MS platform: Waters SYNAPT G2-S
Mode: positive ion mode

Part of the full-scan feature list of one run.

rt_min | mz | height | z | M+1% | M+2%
6.98 | 219.054 | 2.1e2 | - | - | -
6.98 | 338.236 | 2.8e2 | - | - | -
6.98 | 261.122 | 2.6e2 | - | - | -
6.98 | 139.119 | 1.9e2 | - | - | -
7.00 | 197.123 | 1.5e2 | - | - | -
7.01 | 365.099 | 1.2e2 | - | - | -
7.02 | 517.683 | 1.5e2 | - | - | -
7.02 | 139.046 | 1.3e2 | - | - | -
7.02 | 179.116 | 1.2e2 | - | - | -
7.03 | 149.020 | 3.3e2 | - | - | -
7.03 | 759.210 | 3.2e2 | - | - | -
7.03 | 187.142 | 2.2e2 | - | - | -
7.03 | 371.216 | 1.8e2 | - | - | -
7.03 | 385.055 | 1.7e2 | - | - | -
7.04 | 769.112 | 3.4e2 | - | - | -
7.04 | 380.108 | 3.2e2 | - | - | -
7.04 | 125.022 | 2.3e2 | - | - | -
7.04 | 132.099 | 1.8e2 | - | - | -
7.06 | 182.186 | 2.9e2 | - | - | -
7.06 | 362.245 | 2.2e2 | - | - | -
7.06 | 339.222 | 2.2e2 | - | - | -
7.06 | 574.637 | 2.1e2 | - | - | -
7.06 | 252.189 | 2.1e2 | - | - | -
7.06 | 161.092 | 2.1e2 | - | - | -
7.10 | 365.094 | 2.5e2 | - | - | -
7.10 | 102.966 | 2.2e2 | - | - | -
7.10 | 157.039 | 1.3e2 | - | - | -
7.12 | 366.129 | 2.2e2 | - | - | -
7.13 | 99.977 | 2.0e2 | - | - | -
7.13 | 155.972 | 1.2e2 | - | - | -
7.14 | 549.632 | 1.8e2 | - | - | -
7.14 | 403.525 | 1.6e2 | - | - | -
7.15 | 199.174 | 1.6e2 | - | - | -
7.16 | 219.052 | 3.1e2 | - | - | -
7.16 | 932.182 | 1.9e2 | - | - | -
7.19 | 128.951 | 2.6e2 | - | - | -
7.19 | 158.008 | 1.8e2 | - | - | -
7.20 | 547.624 | 9.8e1 | - | - | -
7.23 | 183.109 | 3.0e2 | - | - | -
7.25 | 518.324 | 2.2e2 | - | - | -
7.25 | 136.928 | 1.6e2 | - | - | -
7.26 | 547.320 | 1.7e2 | - | - | -
7.26 | 170.094 | 1.6e2 | - | - | -
7.26 | 164.124 | 1.6e2 | - | - | -
7.28 | 326.223 | 3.4e2 | - | - | -
7.28 | 395.236 | 1.9e2 | - | - | -
7.28 | 275.042 | 1.8e2 | - | - | -
7.31 | 558.141 | 2.3e2 | - | - | -
7.31 | 126.019 | 2.1e2 | - | - | -
7.31 | 565.636 | 2.1e2 | - | - | -
7.31 | 252.189 | 1.6e2 | - | - | -
7.31 | 583.179 | 1.1e2 | - | - | -
7.32 | 566.642 | 3.1e2 | - | - | -
7.34 | 866.170 | 2.6e2 | - | - | -
7.34 | 564.627 | 1.6e2 | - | - | -
7.34 | 593.609 | 1.5e2 | - | - | -
7.34 | 157.038 | 1.3e2 | - | - | -
7.36 | 433.589 | 2.3e2 | - | - | -
7.37 | 653.396 | 3.1e2 | - | - | -
7.37 | 128.951 | 2.9e2 | - | - | -
7.40 | 187.140 | 2.7e2 | - | - | -
7.40 | 177.123 | 1.8e2 | - | - | -
7.41 | 769.107 | 3.4e2 | - | - | -
7.41 | 568.655 | 2.6e2 | 2 | 69 | -
7.41 | 326.226 | 2.2e2 | - | - | -
7.41 | 944.186 | 2.1e2 | - | - | -
7.41 | 334.215 | 2.0e2 | - | - | -
7.44 | 214.949 | 2.9e2 | - | - | -
7.44 | 515.613 | 1.4e2 | - | - | -
7.45 | 585.628 | 1.9e2 | - | - | -
7.45 | 504.290 | 1.8e2 | - | - | -
7.46 | 541.648 | 3.6e2 | - | - | -
7.47 | 556.629 | 3.1e2 | - | - | -
7.47 | 429.029 | 2.7e2 | - | - | -
7.47 | 410.015 | 1.9e2 | - | - | -
7.49 | 341.086 | 2.4e2 | - | - | -
7.49 | 566.136 | 1.9e2 | - | - | -
7.53 | 1002.212 | 2.6e2 | - | - | -
7.54 | 560.159 | 4.2e2 | - | - | -
7.54 | 740.445 | 3.5e2 | - | - | -
7.54 | 170.125 | 2.7e2 | - | - | -
7.54 | 551.647 | 2.4e2 | - | - | -
7.56 | 1006.808 | 4.3e2 | - | - | -
7.56 | 608.367 | 4.0e2 | - | - | -
7.56 | 1007.464 | 3.1e2 | - | - | -
7.56 | 217.102 | 2.1e2 | - | - | -
7.57 | 548.634 | 3.5e2 | - | - | -
7.58 | 273.160 | 2.9e2 | - | - | -
7.60 | 365.095 | 2.5e2 | - | - | -
7.61 | 183.106 | 2.3e2 | - | - | -
7.63 | 326.224 | 1.9e2 | - | - | -
7.63 | 828.491 | 3.6e2 | - | - | -
7.63 | 784.471 | 3.5e2 | - | - | -
7.63 | 561.197 | 3.1e2 | - | - | -
7.63 | 578.627 | 2.9e2 | - | - | -
7.63 | 550.636 | 2.8e2 | - | - | -
7.65 | 574.639 | 3.4e2 | - | - | -
7.65 | 158.010 | 1.5e2 | - | - | -
7.68 | 423.272 | 3.5e2 | - | - | -
7.68 | 1118.298 | 2.4e2 | - | - | -
7.69 | 561.636 | 2.7e2 | - | - | -
7.69 | 150.111 | 2.6e2 | - | - | -
7.69 | 556.637 | 2.3e2 | - | - | -
7.69 | 219.052 | 2.2e2 | - | - | -
7.73 | 567.144 | 3.0e2 | - | - | -
7.73 | 696.421 | 2.4e2 | - | - | -
7.73 | 575.650 | 2.4e2 | - | - | -
7.74 | 177.123 | 2.0e2 | - | - | -
7.84 | 183.110 | 3.6e2 | - | - | -
7.84 | 261.120 | 3.1e2 | - | - | -
7.98 | 415.202 | 2.4e2 | - | - | -
8.01 | 560.154 | 4.0e2 | - | - | -
8.03 | 423.189 | 4.3e2 | - | - | -
8.03 | 391.198 | 4.3e2 | - | - | -
8.03 | 611.290 | 3.5e2 | - | - | -
8.04 | 405.178 | 4.2e2 | - | - | -
8.04 | 542.651 | 4.2e2 | - | - | -
8.07 | 540.640 | 3.5e2 | - | - | -
9.24 | 377.219 | 4.0e2 | - | - | -
9.35 | 542.655 | 3.9e2 | - | - | -
9.68 | 335.212 | 3.7e2 | - | - | -
9.70 | 407.276 | 3.9e2 | - | - | -
9.71 | 341.085 | 4.1e2 | - | - | -
9.73 | 293.204 | 3.2e2 | - | - | -
9.74 | 1069.308 | 3.2e2 | - | - | -
9.78 | 384.224 | 4.1e2 | - | - | -
9.80 | 124.021 | 3.9e2 | - | - | -
9.80 | 528.163 | 3.4e2 | - | - | -
10.03 | 124.026 | 3.7e2 | - | - | -
10.03 | 194.121 | 2.8e2 | - | - | -
10.07 | 307.275 | 3.8e2 | - | - | -
10.10 | 345.248 | 3.8e2 | - | - | -
10.13 | 407.292 | 3.3e2 | - | - | -
10.13 | 666.271 | 2.9e2 | - | - | -
10.13 | 164.130 | 2.6e2 | - | - | -
10.13 | 563.356 | 2.5e2 | - | - | -
10.22 | 395.257 | 3.5e2 | - | - | -
10.22 | 346.281 | 3.4e2 | - | - | -
10.22 | 369.243 | 2.8e2 | - | - | -
10.22 | 301.219 | 2.6e2 | - | - | -
10.28 | 790.118 | 2.9e2 | - | - | -
10.32 | 979.321 | 4.0e2 | - | - | -
10.32 | 1040.342 | 3.9e2 | - | - | -
10.35 | 293.213 | 3.7e2 | - | - | -
10.35 | 325.216 | 2.5e2 | - | - | -
10.44 | 171.150 | 3.6e2 | - | - | -
10.47 | 395.279 | 2.9e2 | - | - | -
10.47 | 335.223 | 2.4e2 | - | - | -
10.50 | 365.109 | 2.8e2 | - | - | -
10.53 | 435.320 | 3.3e2 | - | - | -
10.57 | 295.229 | 2.9e2 | - | - | -
10.62 | 259.257 | 4.1e2 | - | - | -
10.62 | 175.151 | 3.5e2 | - | - | -
10.62 | 355.265 | 3.1e2 | - | - | -
10.62 | 226.220 | 3.0e2 | - | - | -
10.62 | 980.341 | 2.7e2 | - | - | -
10.62 | 177.129 | 2.6e2 | - | - | -
10.66 | 458.612 | 4.2e2 | - | - | -
10.66 | 254.250 | 3.6e2 | - | - | -
10.66 | 345.248 | 3.5e2 | - | - | -
10.66 | 625.369 | 2.6e2 | - | - | -
10.66 | 1066.345 | 2.1e2 | - | - | -
10.69 | 557.645 | 3.4e2 | - | - | -
10.69 | 161.097 | 2.9e2 | - | - | -
10.69 | 324.206 | 2.7e2 | - | - | -
10.69 | 137.134 | 2.5e2 | - | - | -
10.73 | 527.654 | 3.8e2 | - | - | -
10.73 | 189.129 | 3.8e2 | - | - | -
10.73 | 123.118 | 3.0e2 | - | - | -
10.73 | 330.257 | 2.8e2 | - | - | -
10.76 | 228.162 | 2.9e2 | - | - | -
10.79 | 245.229 | 2.6e2 | - | - | -
10.79 | 359.292 | 2.0e2 | - | - | -
10.85 | 375.562 | 3.7e2 | - | - | -
10.85 | 170.131 | 3.0e2 | - | - | -
10.85 | 268.194 | 2.3e2 | - | - | -
10.88 | 549.665 | 3.9e2 | - | - | -
10.88 | 1054.281 | 3.2e2 | - | - | -
10.88 | 81.071 | 3.1e2 | - | - | -
10.92 | 790.117 | 3.3e2 | - | - | -
10.92 | 384.239 | 3.2e2 | - | - | -
10.92 | 147.119 | 3.2e2 | - | - | -
10.92 | 1132.271 | 3.1e2 | - | - | -
10.92 | 1136.268 | 2.5e2 | - | - | -
10.95 | 925.538 | 3.6e2 | - | - | -
10.95 | 355.260 | 3.1e2 | - | - | -
10.98 | 443.297 | 2.9e2 | - | - | -
10.98 | 924.509 | 2.4e2 | - | - | -
11.02 | 577.510 | 3.9e2 | - | - | -
11.02 | 647.349 | 3.4e2 | - | - | -
11.07 | 345.277 | 3.0e2 | - | - | -
11.07 | 553.302 | 2.6e2 | - | - | -
11.07 | 324.204 | 2.5e2 | - | - | -
11.10 | 1008.344 | 3.2e2 | - | - | -
11.10 | 184.172 | 2.8e2 | - | - | -
11.14 | 385.242 | 3.8e2 | - | - | -
11.14 | 245.232 | 3.5e2 | - | - | -
11.14 | 263.240 | 3.4e2 | - | - | -
11.14 | 285.292 | 2.9e2 | - | - | -
11.14 | 337.107 | 2.8e2 | - | - | -
